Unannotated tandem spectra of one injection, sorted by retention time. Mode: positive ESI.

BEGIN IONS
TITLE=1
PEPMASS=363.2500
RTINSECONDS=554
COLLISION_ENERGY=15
363.250 62
323.224 31
313.290 35
270.169 46
258.843 31
211.137 100
171.122 52
169.986 54
157.099 62
149.031 62
END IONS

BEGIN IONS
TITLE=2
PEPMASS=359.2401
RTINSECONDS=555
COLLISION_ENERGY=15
359.241 100
342.809 2
319.270 3
317.816 6
317.246 8
313.199 3
269.308 2
251.115 3
225.008 3
189.128 5
END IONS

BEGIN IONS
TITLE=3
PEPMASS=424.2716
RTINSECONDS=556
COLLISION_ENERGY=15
424.271 100
404.075 19
357.097 32
342.843 15
325.329 15
323.285 13
323.094 20
222.851 20
199.992 15
194.960 13
END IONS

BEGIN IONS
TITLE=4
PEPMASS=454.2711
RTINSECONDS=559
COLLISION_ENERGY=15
414.262 100
413.269 48
413.261 59
395.288 40
351.660 36
303.277 43
283.268 64
272.255 45
145.093 47
135.000 50
END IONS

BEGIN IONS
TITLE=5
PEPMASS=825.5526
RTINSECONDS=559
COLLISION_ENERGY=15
779.431 52
758.295 76
756.464 49
624.769 43
595.182 40
560.770 50
502.316 45
444.749 100
419.084 43
341.820 60
END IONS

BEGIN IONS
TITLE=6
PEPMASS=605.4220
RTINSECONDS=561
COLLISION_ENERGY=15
605.423 100
END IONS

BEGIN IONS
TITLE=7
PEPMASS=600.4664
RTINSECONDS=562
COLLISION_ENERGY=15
585.389 73
584.457 67
562.664 63
542.871 67
531.298 63
510.753 100
476.298 69
311.087 61
307.095 82
241.264 65
END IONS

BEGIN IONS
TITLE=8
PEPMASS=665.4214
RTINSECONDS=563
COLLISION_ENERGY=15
618.365 100
581.244 40
474.142 47
388.916 52
358.832 41
347.792 48
321.026 43
283.275 49
257.038 41
227.199 44
END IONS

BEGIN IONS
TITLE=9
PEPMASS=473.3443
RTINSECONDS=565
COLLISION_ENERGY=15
473.345 100
469.568 1
456.323 1
454.721 1
435.204 1
417.793 1
334.730 2
248.089 1
202.836 2
194.169 1
END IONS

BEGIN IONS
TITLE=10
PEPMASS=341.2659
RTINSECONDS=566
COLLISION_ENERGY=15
341.267 100
298.168 3
283.275 4
282.786 4
282.280 9
196.036 6
166.081 9
161.020 4
139.999 4
119.089 3
END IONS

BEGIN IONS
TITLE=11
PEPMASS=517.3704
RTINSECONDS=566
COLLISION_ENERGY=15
517.373 100
460.870 21
411.978 19
371.233 17
343.195 13
203.016 12
200.864 47
184.890 30
124.085 24
112.961 17
END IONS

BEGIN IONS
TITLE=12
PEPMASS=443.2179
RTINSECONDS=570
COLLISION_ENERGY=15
437.056 71
402.224 73
380.303 76
341.419 78
302.126 100
280.268 66
259.035 80
249.171 88
184.891 79
140.069 88
END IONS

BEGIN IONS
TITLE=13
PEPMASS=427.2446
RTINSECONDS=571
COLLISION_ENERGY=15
427.246 31
411.841 33
327.217 27
315.060 26
312.298 35
311.303 37
311.295 100
282.282 57
248.113 46
200.866 28
END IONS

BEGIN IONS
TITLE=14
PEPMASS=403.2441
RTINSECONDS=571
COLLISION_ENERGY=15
403.242 100
349.133 22
337.102 49
330.147 31
295.090 34
271.050 40
227.091 40
185.888 25
173.120 22
164.927 20
END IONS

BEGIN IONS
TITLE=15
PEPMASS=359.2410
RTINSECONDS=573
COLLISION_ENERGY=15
359.245 45
359.236 100
347.217 10
319.227 8
318.206 7
273.106 7
246.218 7
203.852 10
120.929 7
119.086 9
END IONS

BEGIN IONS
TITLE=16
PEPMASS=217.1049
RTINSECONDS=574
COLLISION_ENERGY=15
191.073 85
184.969 69
172.212 79
160.051 100
149.111 69
145.076 73
135.081 91
123.093 100
117.060 64
109.072 97
END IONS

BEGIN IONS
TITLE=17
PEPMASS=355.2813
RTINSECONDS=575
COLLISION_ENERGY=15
355.283 100
350.150 2
317.211 4
311.226 2
299.186 2
282.892 1
282.286 5
253.112 1
184.984 2
108.149 2
END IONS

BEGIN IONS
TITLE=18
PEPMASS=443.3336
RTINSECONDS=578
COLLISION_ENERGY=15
443.333 100
426.187 10
341.020 6
311.132 11
311.123 12
284.847 7
284.264 10
241.046 8
137.064 7
106.952 13
END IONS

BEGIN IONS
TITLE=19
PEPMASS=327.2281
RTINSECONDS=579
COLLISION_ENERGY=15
296.085 67
222.129 72
213.093 100
202.874 61
192.144 94
186.222 92
184.892 69
157.087 72
125.062 53
112.957 69
END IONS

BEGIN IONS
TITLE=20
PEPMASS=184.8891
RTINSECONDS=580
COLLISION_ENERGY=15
183.080 36
172.113 32
171.088 100
148.113 74
148.104 38
144.157 52
102.953 30
100.958 56
END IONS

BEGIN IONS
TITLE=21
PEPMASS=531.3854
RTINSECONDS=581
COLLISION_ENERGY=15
531.387 100
481.444 5
399.281 6
371.267 5
363.171 5
362.836 5
311.293 5
237.037 5
200.863 9
184.892 5
END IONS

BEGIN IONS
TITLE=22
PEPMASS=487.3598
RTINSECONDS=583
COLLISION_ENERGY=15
487.359 100
443.958 8
351.160 7
331.115 7
311.266 5
300.765 4
244.895 5
216.835 8
207.031 5
149.095 5
END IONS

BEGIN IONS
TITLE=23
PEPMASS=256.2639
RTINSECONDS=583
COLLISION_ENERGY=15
256.262 32
251.126 41
238.127 66
228.095 62
201.046 30
199.085 70
198.125 64
158.061 100
146.095 38
130.048 30
END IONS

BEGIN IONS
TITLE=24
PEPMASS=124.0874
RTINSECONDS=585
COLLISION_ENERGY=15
124.089 100
122.057 69
END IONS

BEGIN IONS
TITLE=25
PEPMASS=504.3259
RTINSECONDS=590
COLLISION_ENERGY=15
504.328 100
483.476 13
405.658 14
388.160 13
331.323 18
302.984 22
242.852 14
194.088 24
175.038 17
106.948 11
END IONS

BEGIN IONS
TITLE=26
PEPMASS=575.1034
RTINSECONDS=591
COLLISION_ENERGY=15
575.100 52
518.300 54
475.467 66
442.037 100
311.692 45
293.169 71
232.810 82
204.244 45
186.888 82
171.025 46
END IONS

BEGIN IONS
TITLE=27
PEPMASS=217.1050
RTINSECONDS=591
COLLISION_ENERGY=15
204.083 100
202.079 48
184.072 46
160.076 64
159.103 52
149.084 54
135.098 46
131.078 46
128.059 43
107.060 56
END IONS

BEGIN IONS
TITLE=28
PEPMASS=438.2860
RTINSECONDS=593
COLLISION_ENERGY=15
438.285 100
394.799 44
376.751 24
371.126 25
281.281 28
252.147 35
246.080 39
189.015 25
175.027 26
138.041 24
END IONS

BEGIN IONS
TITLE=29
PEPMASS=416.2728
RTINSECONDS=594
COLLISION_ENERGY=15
375.097 39
336.238 36
332.204 29
311.272 32
311.118 33
283.267 33
224.028 44
184.889 100
171.024 29
119.968 33
END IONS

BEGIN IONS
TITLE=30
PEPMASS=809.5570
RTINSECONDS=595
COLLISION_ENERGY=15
809.554 100
806.901 57
769.224 48
754.362 51
683.741 49
608.789 46
572.751 51
498.855 55
200.863 75
106.951 52
END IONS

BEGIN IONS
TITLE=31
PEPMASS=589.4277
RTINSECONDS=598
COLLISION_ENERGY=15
589.428 100
184.894 1
184.885 1
END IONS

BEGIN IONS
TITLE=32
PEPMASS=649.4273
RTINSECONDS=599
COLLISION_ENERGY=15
649.429 30
597.795 32
410.191 31
398.958 46
374.722 45
325.939 62
257.181 30
243.745 33
174.936 100
158.965 66
END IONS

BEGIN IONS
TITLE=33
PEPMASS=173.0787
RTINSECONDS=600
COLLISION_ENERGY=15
169.151 49
159.091 74
158.100 67
147.089 100
144.076 54
132.087 54
132.071 56
131.970 59
120.065 82
109.078 64
END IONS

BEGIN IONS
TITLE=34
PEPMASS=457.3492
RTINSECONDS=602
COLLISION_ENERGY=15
457.350 100
455.841 2
410.258 3
348.916 2
348.385 2
323.161 2
271.158 2
237.999 3
232.826 2
184.890 3
END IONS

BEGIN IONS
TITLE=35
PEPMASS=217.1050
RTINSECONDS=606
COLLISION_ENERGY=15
201.060 100
187.130 71
161.110 59
149.070 76
147.110 79
143.070 76
128.061 59
126.093 62
119.085 71
100.959 67
END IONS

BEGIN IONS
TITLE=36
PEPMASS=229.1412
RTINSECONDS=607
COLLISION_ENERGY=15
213.136 65
173.106 76
165.071 85
161.070 100
159.093 91
148.096 85
148.088 100
147.108 85
147.090 76
119.060 85
END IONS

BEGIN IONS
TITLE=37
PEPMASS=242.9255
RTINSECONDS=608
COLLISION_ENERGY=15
226.085 31
213.102 51
188.112 37
188.076 37
185.067 100
175.102 44
160.104 42
130.041 45
116.048 52
103.054 40
END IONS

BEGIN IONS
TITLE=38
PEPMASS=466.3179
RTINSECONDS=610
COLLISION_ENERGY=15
466.320 100
449.245 21
444.692 48
442.931 21
296.013 21
228.055 29
172.169 25
130.857 40
112.885 27
111.083 27
END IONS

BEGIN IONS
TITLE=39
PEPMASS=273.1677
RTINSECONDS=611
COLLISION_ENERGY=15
255.174 42
231.136 49
216.141 38
214.099 47
213.135 65
189.109 42
159.105 49
134.096 100
128.032 51
106.034 36
END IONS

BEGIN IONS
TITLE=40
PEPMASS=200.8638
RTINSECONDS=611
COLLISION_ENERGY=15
170.095 67
169.090 98
158.085 69
157.022 36
130.844 53
120.059 60
118.039 100
115.030 38
END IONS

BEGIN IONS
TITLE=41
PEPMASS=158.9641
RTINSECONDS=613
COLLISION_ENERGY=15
157.172 85
157.093 55
152.891 42
145.071 55
140.047 100
130.038 70
115.057 45
END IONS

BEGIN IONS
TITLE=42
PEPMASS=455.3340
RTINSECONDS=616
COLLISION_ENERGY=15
409.174 33
389.104 32
387.239 36
369.261 38
344.814 38
332.842 29
253.015 23
215.086 33
186.893 57
184.890 100
END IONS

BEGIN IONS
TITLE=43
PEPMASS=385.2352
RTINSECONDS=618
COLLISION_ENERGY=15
369.902 67
346.175 58
345.135 58
329.101 58
328.147 99
296.332 100
249.072 90
244.128 81
242.125 76
213.850 69
END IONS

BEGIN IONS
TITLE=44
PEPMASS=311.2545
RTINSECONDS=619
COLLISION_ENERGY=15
311.257 81
256.997 41
240.125 74
236.111 49
230.141 38
185.098 100
145.077 38
END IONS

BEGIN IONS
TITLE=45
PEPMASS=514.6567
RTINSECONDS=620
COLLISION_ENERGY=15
482.375 26
457.116 27
417.890 51
393.104 44
388.983 36
317.959 35
195.999 34
184.889 27
174.935 100
106.951 69
END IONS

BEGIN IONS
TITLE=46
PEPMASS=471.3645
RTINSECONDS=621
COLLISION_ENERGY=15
471.363 100
466.407 3
429.185 2
366.171 3
252.875 5
250.953 3
228.030 2
200.859 3
184.888 2
166.895 4
END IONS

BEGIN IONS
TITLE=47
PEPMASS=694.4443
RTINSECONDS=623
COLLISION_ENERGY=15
694.439 100
691.765 29
647.381 20
631.390 28
551.316 19
441.307 20
439.281 29
311.294 22
270.982 20
184.890 20
END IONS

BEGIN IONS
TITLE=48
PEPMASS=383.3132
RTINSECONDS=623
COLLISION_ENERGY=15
383.316 90
371.457 29
365.259 100
345.196 37
340.823 42
319.977 62
297.181 34
253.052 28
239.130 34
209.097 26
END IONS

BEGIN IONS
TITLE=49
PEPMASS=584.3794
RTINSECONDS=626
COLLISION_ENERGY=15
584.381 100
562.919 3
538.034 2
532.773 2
489.830 2
403.381 2
362.257 2
321.734 4
242.732 3
202.860 3
END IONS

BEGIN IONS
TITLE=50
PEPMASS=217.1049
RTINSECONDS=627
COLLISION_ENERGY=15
217.103 89
176.114 79
176.093 38
175.030 44
143.076 47
141.069 43
135.066 53
135.056 100
123.101 68
118.147 38
END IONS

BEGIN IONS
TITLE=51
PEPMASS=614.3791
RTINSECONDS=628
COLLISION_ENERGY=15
605.226 61
600.782 68
527.366 53
428.057 65
412.455 53
344.914 55
216.924 56
216.834 89
174.051 53
122.925 100
END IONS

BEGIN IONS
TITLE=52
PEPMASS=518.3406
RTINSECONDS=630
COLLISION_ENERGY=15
518.347 90
518.335 100
469.104 8
466.740 11
453.082 11
439.730 9
339.017 12
313.128 11
304.225 9
279.794 9
END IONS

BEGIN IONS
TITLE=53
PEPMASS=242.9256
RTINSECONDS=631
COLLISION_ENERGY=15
199.099 50
185.106 44
184.085 72
177.012 46
174.104 100
159.092 66
145.103 38
128.049 62
124.090 76
114.090 86
END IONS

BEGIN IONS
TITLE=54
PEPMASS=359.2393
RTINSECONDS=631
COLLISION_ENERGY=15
359.240 100
346.165 7
335.825 4
320.196 3
316.719 2
271.111 4
224.032 3
128.064 4
121.098 3
119.086 2
END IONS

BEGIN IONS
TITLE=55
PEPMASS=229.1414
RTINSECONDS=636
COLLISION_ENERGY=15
212.174 96
188.085 46
180.078 44
172.053 46
152.039 60
146.057 44
145.090 58
132.069 100
131.077 52
122.096 52
END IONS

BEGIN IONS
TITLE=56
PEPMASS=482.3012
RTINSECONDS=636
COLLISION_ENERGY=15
448.776 85
435.340 100
422.308 70
413.264 100
351.775 91
343.228 73
220.981 76
184.887 85
168.984 97
158.964 76
END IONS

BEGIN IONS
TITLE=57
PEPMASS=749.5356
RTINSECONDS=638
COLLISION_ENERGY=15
749.533 100
566.133 8
564.568 6
524.870 4
502.197 6
272.955 3
248.874 3
216.840 4
158.965 4
106.953 4
END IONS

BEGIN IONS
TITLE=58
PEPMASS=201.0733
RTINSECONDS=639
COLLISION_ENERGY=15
188.112 71
133.066 97
128.063 100
106.066 100
END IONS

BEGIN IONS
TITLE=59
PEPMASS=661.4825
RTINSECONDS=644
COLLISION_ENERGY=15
627.305 36
618.392 100
594.722 62
534.855 39
389.207 44
388.860 36
365.232 77
320.861 41
310.736 39
166.954 43
END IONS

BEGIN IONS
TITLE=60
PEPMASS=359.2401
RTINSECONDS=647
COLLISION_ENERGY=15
359.245 33
359.239 100
357.373 6
340.359 6
318.180 4
317.167 4
315.139 9
230.188 5
158.967 6
119.087 6
END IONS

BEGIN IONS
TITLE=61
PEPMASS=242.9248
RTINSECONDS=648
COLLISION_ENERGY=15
180.068 55
166.063 75
160.084 57
153.067 65
152.081 57
145.076 52
132.057 55
118.062 100
117.044 57
107.074 65
END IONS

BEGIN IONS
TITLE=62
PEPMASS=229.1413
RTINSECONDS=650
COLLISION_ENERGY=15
203.129 82
188.085 100
188.076 49
187.085 47
184.084 45
174.126 52
164.931 74
158.092 84
147.089 49
128.053 78
END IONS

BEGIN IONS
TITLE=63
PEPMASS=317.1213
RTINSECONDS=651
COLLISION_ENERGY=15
317.117 100
248.161 23
247.124 57
197.084 25
168.082 28
168.051 32
147.105 28
135.106 39
120.085 57
105.068 22
END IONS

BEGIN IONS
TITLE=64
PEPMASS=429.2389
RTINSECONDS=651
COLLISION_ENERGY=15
387.042 32
362.763 21
359.200 22
312.300 33
311.294 26
276.985 23
259.152 23
170.944 28
158.963 100
156.947 31
END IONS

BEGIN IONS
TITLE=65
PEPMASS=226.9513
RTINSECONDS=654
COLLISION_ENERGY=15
207.185 58
173.062 100
158.067 54
155.078 51
155.068 53
145.071 68
134.099 47
129.061 59
107.061 47
103.892 47
END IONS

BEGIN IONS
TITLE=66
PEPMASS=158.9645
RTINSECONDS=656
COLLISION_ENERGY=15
143.074 73
131.059 100
121.088 100
117.059 68
END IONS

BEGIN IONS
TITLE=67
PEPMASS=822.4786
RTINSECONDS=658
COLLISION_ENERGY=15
822.488 86
822.473 100
703.803 48
647.360 42
570.248 33
471.578 33
431.686 37
419.893 32
334.415 32
252.879 35
END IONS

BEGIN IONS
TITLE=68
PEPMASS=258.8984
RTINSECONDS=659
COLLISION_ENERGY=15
228.091 39
193.091 43
190.100 57
167.076 45
158.100 47
157.079 100
156.080 43
135.093 61
129.065 57
124.074 41
END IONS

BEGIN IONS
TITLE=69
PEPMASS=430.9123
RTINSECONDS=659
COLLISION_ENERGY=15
415.213 64
393.301 46
391.180 52
387.231 48
313.890 52
294.136 64
184.981 100
184.894 88
158.966 51
158.962 45
END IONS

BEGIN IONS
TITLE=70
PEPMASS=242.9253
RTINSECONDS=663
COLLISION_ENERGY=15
230.112 71
204.078 51
200.147 100
197.114 56
187.096 44
141.068 63
134.073 41
132.149 46
129.070 46
109.077 56
END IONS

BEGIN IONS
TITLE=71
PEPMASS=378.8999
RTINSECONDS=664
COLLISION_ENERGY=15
337.143 100
280.156 55
273.129 43
234.270 40
230.790 98
194.998 47
184.887 83
158.064 70
155.154 68
106.074 43
END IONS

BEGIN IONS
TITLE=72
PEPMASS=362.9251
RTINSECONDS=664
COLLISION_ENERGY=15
326.839 94
325.131 42
319.101 53
274.171 64
251.153 100
160.085 53
119.048 81
END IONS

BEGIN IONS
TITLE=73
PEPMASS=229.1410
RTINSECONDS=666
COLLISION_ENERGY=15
189.030 55
185.106 55
178.917 51
174.131 100
173.083 61
173.075 60
172.081 52
170.069 51
131.061 74
109.077 49
END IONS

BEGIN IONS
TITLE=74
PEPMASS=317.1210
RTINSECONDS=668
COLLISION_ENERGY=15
317.124 100
263.114 38
218.245 29
214.156 40
208.060 31
199.134 45
184.888 31
178.063 31
155.062 35
139.976 37
END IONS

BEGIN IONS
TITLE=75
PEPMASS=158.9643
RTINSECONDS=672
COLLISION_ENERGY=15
156.083 63
146.071 92
144.078 56
143.071 59
133.054 82
130.068 74
118.087 100
END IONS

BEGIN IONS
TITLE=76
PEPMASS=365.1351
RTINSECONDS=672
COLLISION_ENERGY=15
365.135 70
341.156 79
325.141 77
320.184 60
310.217 64
243.162 70
223.081 68
185.886 66
165.069 100
150.906 51
END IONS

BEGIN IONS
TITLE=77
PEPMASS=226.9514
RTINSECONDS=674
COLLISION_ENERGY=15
211.087 48
202.076 83
185.094 81
184.102 59
171.938 48
152.060 93
148.090 88
144.082 52
136.964 54
134.097 100
END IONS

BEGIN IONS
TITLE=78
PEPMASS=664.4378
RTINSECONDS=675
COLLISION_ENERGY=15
629.466 27
624.286 34
612.505 31
517.263 35
367.151 27
362.184 37
326.222 29
242.928 27
158.965 26
122.925 100
END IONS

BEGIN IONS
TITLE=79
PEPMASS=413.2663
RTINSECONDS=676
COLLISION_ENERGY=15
413.272 74
413.261 100
240.143 41
218.015 41
199.167 65
192.969 54
190.016 49
152.105 58
135.119 56
131.979 81
END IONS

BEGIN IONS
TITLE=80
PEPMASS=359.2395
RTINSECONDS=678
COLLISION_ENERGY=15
359.241 100
343.412 5
289.128 4
267.002 6
260.162 4
240.267 5
238.971 4
191.090 4
186.169 4
172.825 7
END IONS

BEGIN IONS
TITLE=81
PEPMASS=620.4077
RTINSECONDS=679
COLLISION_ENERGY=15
587.797 100
565.321 60
460.482 33
383.471 44
314.085 35
264.850 38
236.941 33
158.963 33
145.865 32
114.895 57
END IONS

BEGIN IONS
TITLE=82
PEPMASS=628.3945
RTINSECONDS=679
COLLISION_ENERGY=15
584.119 56
526.580 67
517.712 48
446.723 56
382.215 52
378.732 75
364.802 60
283.265 100
174.940 81
122.924 81
END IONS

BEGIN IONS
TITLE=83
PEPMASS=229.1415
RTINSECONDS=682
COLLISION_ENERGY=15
229.140 54
220.247 85
202.083 72
201.042 64
174.128 57
174.080 53
148.090 66
146.098 68
132.060 77
118.062 100
END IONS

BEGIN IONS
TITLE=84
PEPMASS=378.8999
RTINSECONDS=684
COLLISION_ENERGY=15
350.727 50
304.262 47
223.091 73
214.063 63
191.063 100
184.889 50
171.064 50
142.949 63
106.953 60
END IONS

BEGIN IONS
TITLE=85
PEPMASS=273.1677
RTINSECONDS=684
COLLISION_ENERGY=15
273.167 98
260.118 100
216.080 36
199.126 35
189.139 48
161.076 40
129.028 38
125.082 36
112.130 55
109.079 51
END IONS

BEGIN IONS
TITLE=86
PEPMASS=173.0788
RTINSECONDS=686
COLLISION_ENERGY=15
171.092 97
157.090 66
149.083 66
134.087 57
132.078 66
131.072 74
118.934 94
117.062 100
114.034 60
109.065 47
END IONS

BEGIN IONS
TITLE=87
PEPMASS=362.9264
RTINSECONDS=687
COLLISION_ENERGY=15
280.124 58
272.159 49
257.089 49
243.138 51
236.105 67
222.110 60
199.112 100
178.088 63
170.941 77
150.121 42
END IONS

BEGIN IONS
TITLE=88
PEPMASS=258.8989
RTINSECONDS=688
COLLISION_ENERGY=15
245.123 43
218.121 45
176.144 48
175.102 75
159.102 48
150.104 38
148.110 35
148.077 50
131.050 100
103.066 83
END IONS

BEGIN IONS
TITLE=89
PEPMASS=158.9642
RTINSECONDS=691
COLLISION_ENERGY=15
144.075 32
128.059 34
123.080 100
121.078 36
END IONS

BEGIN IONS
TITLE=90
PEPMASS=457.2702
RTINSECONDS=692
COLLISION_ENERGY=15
443.202 63
373.217 70
339.251 83
330.167 57
194.999 60
184.980 77
183.116 66
181.098 100
170.968 63
120.991 70
END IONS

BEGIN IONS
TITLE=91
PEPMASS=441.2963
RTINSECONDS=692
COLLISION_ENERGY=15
441.298 100
425.218 18
400.983 16
385.950 37
364.242 14
221.004 19
139.076 15
123.117 20
112.896 12
END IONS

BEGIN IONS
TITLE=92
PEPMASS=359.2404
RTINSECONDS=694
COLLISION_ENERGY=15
359.240 100
334.124 5
320.967 4
298.091 4
283.032 7
224.920 6
181.879 5
177.196 5
156.069 4
103.056 6
END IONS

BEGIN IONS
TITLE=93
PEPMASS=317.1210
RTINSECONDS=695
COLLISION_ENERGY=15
317.121 100
252.193 44
249.044 15
249.031 15
236.146 17
188.141 17
182.941 29
179.029 23
160.114 25
121.062 15
END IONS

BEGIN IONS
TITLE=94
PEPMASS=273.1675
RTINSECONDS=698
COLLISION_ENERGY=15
273.168 100
230.145 32
214.004 35
212.199 39
180.082 35
174.066 43
167.093 84
166.816 48
136.073 43
120.083 29
END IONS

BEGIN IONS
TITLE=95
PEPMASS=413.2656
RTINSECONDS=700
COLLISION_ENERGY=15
413.269 100
357.192 38
349.106 34
330.203 50
313.195 84
296.802 46
221.040 38
212.961 30
211.119 32
192.156 52
END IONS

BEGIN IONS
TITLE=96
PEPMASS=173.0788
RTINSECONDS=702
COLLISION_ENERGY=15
158.099 100
158.078 30
144.084 94
132.057 83
127.053 28
119.065 36
118.042 36
117.060 45
107.144 74
104.050 30
END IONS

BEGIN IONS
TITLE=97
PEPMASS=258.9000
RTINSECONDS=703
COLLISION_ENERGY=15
221.188 100
208.082 56
203.093 49
202.094 54
188.117 51
177.094 59
175.090 54
162.101 61
162.081 51
156.065 54
END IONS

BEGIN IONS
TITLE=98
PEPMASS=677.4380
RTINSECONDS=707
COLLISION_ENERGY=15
677.435 100
633.114 46
567.579 51
508.129 62
304.985 39
293.197 39
282.855 47
252.866 57
220.939 41
114.895 49
END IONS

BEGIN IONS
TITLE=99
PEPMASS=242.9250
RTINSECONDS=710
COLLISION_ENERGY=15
235.987 100
226.134 35
204.122 42
198.109 35
186.132 35
186.110 68
162.067 41
141.093 31
122.026 36
108.068 36
END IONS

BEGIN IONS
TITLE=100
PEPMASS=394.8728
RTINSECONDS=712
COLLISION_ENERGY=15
369.134 93
357.960 55
357.143 100
352.137 48
350.183 77
339.157 68
335.271 61
299.282 84
269.033 68
172.816 84
END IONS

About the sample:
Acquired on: Waters SYNAPT G2-S
